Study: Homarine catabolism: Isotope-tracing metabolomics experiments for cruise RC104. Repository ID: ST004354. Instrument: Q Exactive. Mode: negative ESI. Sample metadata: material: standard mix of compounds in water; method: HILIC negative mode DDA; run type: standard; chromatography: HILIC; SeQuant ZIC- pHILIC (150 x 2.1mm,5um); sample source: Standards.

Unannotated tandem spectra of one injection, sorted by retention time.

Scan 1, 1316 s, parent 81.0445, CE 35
STRONG: m/z 65.013 81.045
WEAK: m/z 64.018

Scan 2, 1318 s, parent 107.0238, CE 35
STRONG: m/z 65.013
WEAK: m/z 64.006 65.997 66.009

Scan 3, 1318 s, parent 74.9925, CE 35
STRONG: m/z 74.993
WEAK: m/z 59.966

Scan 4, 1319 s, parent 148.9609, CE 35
STRONG: m/z 74.993 106.040 148.961
WEAK: m/z 65.013 65.997 75.993 81.045 82.040 107.024 122.024 122.035

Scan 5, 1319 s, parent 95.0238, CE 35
STRONG: m/z 76.969
WEAK: m/z 58.971 68.013 95.024

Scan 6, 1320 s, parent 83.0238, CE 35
STRONG: m/z 83.024
WEAK: m/z 56.000 65.013 68.000

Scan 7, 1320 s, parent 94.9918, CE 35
STRONG: m/z 76.969 94.992
WEAK: m/z 58.971 68.013

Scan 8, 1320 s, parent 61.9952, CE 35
STRONG: m/z 61.987 61.995
WEAK: m/z 60.992

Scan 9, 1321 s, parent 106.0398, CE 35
STRONG: m/z 64.018 65.013 106.040
WEAK: m/z 79.029 102.922

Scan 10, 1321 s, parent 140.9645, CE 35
STRONG: m/z 74.993
WEAK: m/z 63.961 75.993 99.055 114.009

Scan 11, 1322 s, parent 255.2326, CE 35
STRONG: m/z 255.233
WEAK: m/z 74.992 106.040 148.961 172.976 174.940 188.954 214.934 228.089 228.934 232.944 236.908 241.911 241.922

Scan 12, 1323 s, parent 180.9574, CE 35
STRONG: m/z 74.993 140.965 158.975
WEAK: m/z 82.040 180.957

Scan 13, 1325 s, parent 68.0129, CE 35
STRONG: m/z 50.002 68.013
WEAK: m/z 65.997

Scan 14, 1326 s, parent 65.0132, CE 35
STRONG: m/z 65.013
WEAK: m/z 64.005

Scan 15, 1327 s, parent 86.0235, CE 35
STRONG: m/z 86.024
WEAK: m/z 66.001 68.013

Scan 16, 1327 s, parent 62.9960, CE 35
STRONG: m/z 62.996

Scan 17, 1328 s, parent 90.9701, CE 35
STRONG: m/z 50.002 74.990 90.970
WEAK: m/z 59.966 64.018 65.013 71.999 81.004 88.109

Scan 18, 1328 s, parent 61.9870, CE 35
STRONG: m/z 61.987 61.995
WEAK: m/z 60.992

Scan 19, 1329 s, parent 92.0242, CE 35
STRONG: m/z 65.013 92.024
WEAK: m/z 50.002 64.018

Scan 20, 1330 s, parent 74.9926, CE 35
STRONG: m/z 74.993
WEAK: m/z 59.966

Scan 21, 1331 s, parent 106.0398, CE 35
STRONG: m/z 64.018 65.013 106.040
WEAK: m/z 59.920 79.029

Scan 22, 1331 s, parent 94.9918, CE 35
STRONG: m/z 76.969 94.992
WEAK: m/z 58.971 68.013

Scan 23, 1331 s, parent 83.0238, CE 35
STRONG: m/z 83.024
WEAK: m/z 65.013 65.997 68.000

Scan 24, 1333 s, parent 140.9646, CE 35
STRONG: m/z 74.993
WEAK: m/z 63.961 75.993 97.040 99.019 99.055 114.009 140.965

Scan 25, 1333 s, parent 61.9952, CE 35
STRONG: m/z 61.987 61.995
WEAK: m/z 60.992

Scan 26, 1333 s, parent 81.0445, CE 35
STRONG: m/z 65.013 81.045
WEAK: m/z 64.018

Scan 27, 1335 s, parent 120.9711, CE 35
STRONG: m/z 94.992 120.971
WEAK: m/z 65.013 93.034 94.029

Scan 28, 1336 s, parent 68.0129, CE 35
STRONG: m/z 50.002 68.013
WEAK: m/z 65.997

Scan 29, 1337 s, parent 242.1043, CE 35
STRONG: m/z 60.992 65.013 74.993 76.990 94.992 175.974 215.057 215.094 215.944 220.858 220.869 228.905 228.934 242.104

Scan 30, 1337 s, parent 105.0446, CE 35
STRONG: m/z 64.018 105.045
WEAK: m/z 65.013 78.034 102.922
